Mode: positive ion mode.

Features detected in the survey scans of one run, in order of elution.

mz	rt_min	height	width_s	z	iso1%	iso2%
517.435	17.64	9.4e1	2	-	-	-
635.606	17.64	8.2e1	4	-	-	-
371.271	17.64	8.0e1	17	-	-	-
488.386	17.64	7.5e1	6	-	-	-
474.390	17.64	5.6e1	4	-	-	-
789.573	17.64	4.9e1	4	-	-	-
461.279	17.64	3.9e1	5	-	-	-
429.306	17.65	1.2e2	3	-	-	-
707.474	17.65	6.5e1	6	-	-	-
617.436	17.65	5.9e1	5	-	-	-
741.615	17.65	5.7e1	4	-	-	-
635.414	17.65	5.2e1	7	-	-	-
470.447	17.65	5.1e1	8	-	-	-
569.462	17.66	1.1e2	12	-	-	-
657.558	17.66	1.1e2	5	-	-	-
726.624	17.66	9.3e1	4	-	-	-
658.614	17.66	8.3e1	8	-	-	-
555.439	17.66	7.6e1	5	-	-	-
368.302	17.66	4.8e1	4	-	-	-
551.511	17.66	1.2e2	4	-	-	-
665.646	17.66	6.6e1	9	-	-	-
581.471	17.66	6.4e1	3	-	-	-
637.629	17.66	6.4e1	6	-	-	-
402.287	17.66	6.3e1	10	-	-	-
435.361	17.66	6.1e1	11	-	-	-
688.516	17.66	4.7e1	5	-	-	-
470.361	17.66	4.5e1	5	-	-	-
920.711	17.66	4.1e1	6	-	-	-
642.552	17.67	1.2e2	6	-	-	-
507.440	17.67	1.2e2	3	-	-	-
546.474	17.67	1.2e2	4	-	-	-
478.426	17.67	1.1e2	7	-	-	-
668.578	17.67	1.1e2	18	-	-	-
476.403	17.67	8.2e1	13	-	-	-
639.512	17.67	7.5e1	4	-	-	-
423.351	17.67	7.3e1	3	-	-	-
630.469	17.67	6.0e1	2	-	-	-
619.573	17.68	1.1e2	6	-	-	-
545.461	17.68	1.0e2	9	-	-	-
575.519	17.68	9.7e1	3	-	-	-
677.644	17.68	8.1e1	4	-	-	-
570.578	17.68	5.8e1	3	-	-	-
373.226	17.68	4.2e1	6	-	-	-
424.357	17.69	1.1e2	5	-	-	-
527.420	17.69	1.1e2	11	-	-	-
643.544	17.69	1.1e2	7	-	-	-
583.474	17.69	9.9e1	9	-	-	-
526.517	17.69	9.8e1	8	-	-	-
655.550	17.69	9.2e1	5	-	-	-
501.394	17.69	8.7e1	8	-	-	-
713.592	17.69	8.2e1	6	-	-	-
471.358	17.69	7.0e1	12	-	-	-
675.629	17.69	6.9e1	4	-	-	-
683.571	17.69	6.9e1	5	-	-	-
660.485	17.69	6.5e1	5	-	-	-
457.339	17.69	5.1e1	6	-	-	-
718.699	17.69	5.1e1	4	-	-	-
583.591	17.69	4.3e1	4	-	-	-
259.152	17.69	4.0e1	6	-	-	-
611.181	17.69	3.6e1	3	-	-	-
424.363	17.70	1.3e2	8	-	-	-
477.408	17.70	1.2e2	6	-	-	-
419.324	17.70	1.2e2	12	-	-	-
559.473	17.70	1.1e2	10	-	-	-
464.402	17.70	1.1e2	10	-	-	-
544.472	17.70	9.7e1	2	-	-	-
587.508	17.70	9.5e1	6	-	-	-
512.502	17.70	8.0e1	3	-	-	-
583.464	17.70	7.3e1	5	-	-	-
394.340	17.70	6.7e1	4	-	-	-
426.388	17.70	4.5e1	8	-	-	-
492.434	17.71	1.2e2	5	-	-	-
479.419	17.71	1.1e2	5	-	-	-
495.450	17.71	1.0e2	10	-	-	-
616.460	17.71	9.4e1	5	-	-	-
460.355	17.71	5.6e1	11	-	-	-
906.248	17.71	4.7e1	4	-	-	-
338.339	17.71	4.7e1	6	-	-	-
480.437	17.72	1.2e2	13	-	-	-
674.630	17.72	1.1e2	3	-	-	-
449.374	17.72	1.0e2	20	-	-	-
431.328	17.72	8.4e1	20	-	-	-
611.517	17.72	8.0e1	5	-	-	-
554.438	17.72	6.5e1	9	-	-	-
611.619	17.72	4.7e1	5	-	-	-
595.484	17.72	1.2e2	6	-	-	-
489.402	17.72	1.2e2	7	-	-	-
641.532	17.72	1.1e2	9	-	-	-
407.332	17.72	1.1e2	22	-	-	-
504.432	17.72	9.9e1	17	-	-	-
515.420	17.72	9.9e1	14	-	-	-
638.644	17.72	9.7e1	4	-	-	-
397.341	17.72	9.6e1	17	-	-	-
704.673	17.72	7.9e1	5	-	-	-
488.394	17.72	7.6e1	9	-	-	-
435.357	17.72	7.6e1	8	-	-	-
417.309	17.72	7.5e1	7	-	-	-
716.687	17.72	5.6e1	4	-	-	-
381.322	17.72	5.2e1	7	-	-	-
463.390	17.73	1.2e2	24	-	-	-
660.613	17.73	1.2e2	6	-	-	-
533.468	17.73	1.2e2	9	-	-	-
589.518	17.73	1.2e2	5	-	-	-
518.444	17.73	1.1e2	10	-	-	-
494.445	17.73	1.1e2	5	-	-	-
466.417	17.73	1.1e2	10	-	-	-
629.528	17.73	1.1e2	5	-	-	-
481.433	17.73	1.1e2	15	-	-	-
408.351	17.73	9.1e1	8	-	-	-
391.283	17.73	8.3e1	7	-	-	-
719.540	17.73	7.2e1	8	-	-	-
716.545	17.73	7.2e1	4	-	-	-
725.606	17.73	7.1e1	4	-	-	-
533.351	17.73	7.1e1	3	-	-	-
336.299	17.73	6.0e1	4	-	-	-
709.594	17.73	5.5e1	4	-	-	-
833.226	17.73	4.8e1	3	-	-	-
834.222	17.73	4.6e1	4	-	-	-
584.595	17.73	4.1e1	5	-	-	-
561.495	17.74	1.2e2	9	-	-	-
599.497	17.74	1.2e2	13	-	-	-
616.561	17.74	1.2e2	8	-	-	-
721.562	17.74	1.1e2	6	-	-	-
624.624	17.74	1.1e2	6	-	-	-
461.372	17.74	1.1e2	28	-	-	-
635.600	17.74	9.9e1	4	-	-	-
654.563	17.74	9.3e1	3	-	-	-
555.439	17.74	8.7e1	4	-	-	-
433.345	17.74	8.0e1	14	-	-	-
437.374	17.74	7.8e1	10	-	-	-
502.416	17.74	7.6e1	9	-	-	-
448.370	17.74	6.8e1	8	-	-	-
766.653	17.74	6.8e1	4	-	-	-
512.514	17.74	6.3e1	4	-	-	-
969.608	17.74	5.2e1	4	-	-	-
906.230	17.74	5.2e1	6	-	-	-
491.417	17.75	1.2e2	7	-	-	-
610.606	17.75	1.2e2	8	-	-	-
447.350	17.75	1.1e2	13	-	-	-
676.648	17.75	1.0e2	6	-	-	-
584.476	17.75	1.0e2	4	-	-	-
579.553	17.75	9.4e1	6	-	-	-
581.565	17.75	8.9e1	12	-	-	-
439.385	17.75	8.9e1	9	-	-	-
669.565	17.75	8.7e1	10	-	-	-
322.292	17.75	7.9e1	5	-	-	-
738.631	17.75	7.5e1	6	-	-	-
395.334	17.75	6.6e1	3	-	-	-
462.388	17.75	6.4e1	4	-	-	-
532.355	17.75	6.3e1	10	-	-	-
702.671	17.75	6.3e1	6	-	-	-
368.300	17.75	6.2e1	5	-	-	-
470.455	17.75	5.5e1	9	-	-	-
817.602	17.75	3.5e1	3	-	-	-
499.393	17.76	1.3e2	9	-	-	-
521.464	17.76	1.3e2	5	-	-	-
543.436	17.76	1.3e2	5	-	-	-
559.470	17.76	1.2e2	3	-	-	-
672.621	17.76	1.1e2	5	-	-	-
558.482	17.76	1.1e2	7	-	-	-
467.419	17.76	1.1e2	8	-	-	-
411.355	17.76	9.8e1	8	-	-	-
380.325	17.76	9.5e1	14	-	-	-
703.534	17.76	9.1e1	6	-	-	-
544.456	17.76	8.8e1	4	-	-	-
717.541	17.76	7.8e1	5	-	-	-
476.410	17.76	7.4e1	3	-	-	-
422.350	17.76	7.3e1	4	-	-	-
336.294	17.76	6.2e1	5	-	-	-
460.370	17.76	5.3e1	4	-	-	-
432.344	17.76	3.8e1	8	-	-	-
475.387	17.77	1.3e2	44	-	-	-
540.529	17.77	1.3e2	9	-	-	-
527.429	17.77	1.3e2	3	-	-	-
621.585	17.77	1.2e2	5	-	-	-
421.343	17.77	1.2e2	7	-	-	-
473.367	17.77	1.2e2	5	-	-	-
479.425	17.77	1.2e2	4	-	-	-
554.545	17.77	1.1e2	10	-	-	-
712.610	17.77	1.1e2	4	-	-	-
477.403	17.77	1.1e2	19	-	-	-
612.523	17.77	1.1e2	3	-	-	-
671.562	17.77	1.1e2	4	-	-	-
501.401	17.77	9.6e1	8	-	-	-
541.432	17.77	9.0e1	8	-	-	-
525.503	17.77	8.5e1	2	-	-	-
516.435	17.77	8.5e1	11	-	-	-
514.422	17.77	7.0e1	4	-	-	-
446.333	17.77	6.6e1	5	-	-	-
392.297	17.77	4.2e1	8	-	-	-
921.702	17.77	4.2e1	5	-	-	-
660.624	17.77	1.0e2	3	-	-	-
539.514	17.77	1.0e2	11	-	-	-
729.561	17.77	7.5e1	8	-	-	-
500.398	17.77	7.3e1	6	-	-	-
663.454	17.77	7.3e1	8	-	-	-
457.350	17.77	6.1e1	3	-	-	-
698.204	17.77	5.1e1	9	-	-	-
611.177	17.77	4.8e1	4	-	-	-
759.598	17.77	4.0e1	3	-	-	-
